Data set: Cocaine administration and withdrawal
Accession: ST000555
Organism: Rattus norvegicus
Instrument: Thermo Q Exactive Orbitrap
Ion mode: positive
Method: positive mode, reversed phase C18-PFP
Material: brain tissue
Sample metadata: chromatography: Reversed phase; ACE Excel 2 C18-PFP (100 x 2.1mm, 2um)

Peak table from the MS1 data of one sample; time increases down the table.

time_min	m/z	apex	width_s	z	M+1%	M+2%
2.92	876.9	1.9e5	4	-	-	-
2.92	740.1	1.6e5	2	-	-	-
2.92	514.0	1.3e5	2	-	-	-
2.93	702.4	2.4e6	3	-	-	-
2.93	877.6	1.8e6	3	-	-	-
2.93	648.9	4.6e5	2	1	15	-
2.93	641.9	2.4e5	4	-	-	-
2.94	585.5	4.3e5	3	1	22	-
2.94	432.2	3.7e5	2	1	22	-
2.94	798.4	4.2e5	2	-	-	-
2.94	734.6	1.6e5	2	-	-	-
2.94	918.0	1.4e5	2	1	26	-
2.95	599.6	2.8e6	3	-	-	-
2.95	799.0	1.1e6	3	1	7	-
2.95	479.9	4.8e5	2	-	-	-
2.95	591.6	2.2e5	2	1	23	-
2.95	612.6	1.7e5	3	-	-	-
2.95	850.8	1.4e5	3	-	-	-
2.96	599.0	2.5e5	2	-	-	-
2.96	724.1	2.4e5	2	-	-	-
2.96	816.9	1.3e5	3	-	-	-
2.96	639.1	1.3e5	4	-	-	-
2.96	638.5	4.4e5	2	-	-	-
2.96	511.0	1.7e5	3	1	28	-
2.97	909.9	4.0e5	3	1	37	9
2.97	682.2	1.4e5	2	-	-	-
2.98	682.9	1.3e6	4	-	-	-
2.98	546.5	5.1e5	3	-	-	-
2.98	600.8	1.4e5	4	1	43	-
2.98	708.8	3.1e5	2	-	-	-
2.98	793.6	2.9e5	1	-	-	-
2.98	532.0	1.6e5	2	-	-	-
2.99	596.1	2.5e6	2	-	-	-
2.99	477.0	3.9e5	2	-	-	-
2.99	214.1	2.4e5	2	1	15	-
2.99	590.2	1.8e5	3	-	-	-
3.00	794.2	1.2e6	2	-	-	-
3.00	729.3	3.2e5	2	-	-	-
3.00	583.5	1.6e5	3	1	18	-
3.00	595.3	2.3e5	4	-	-	-
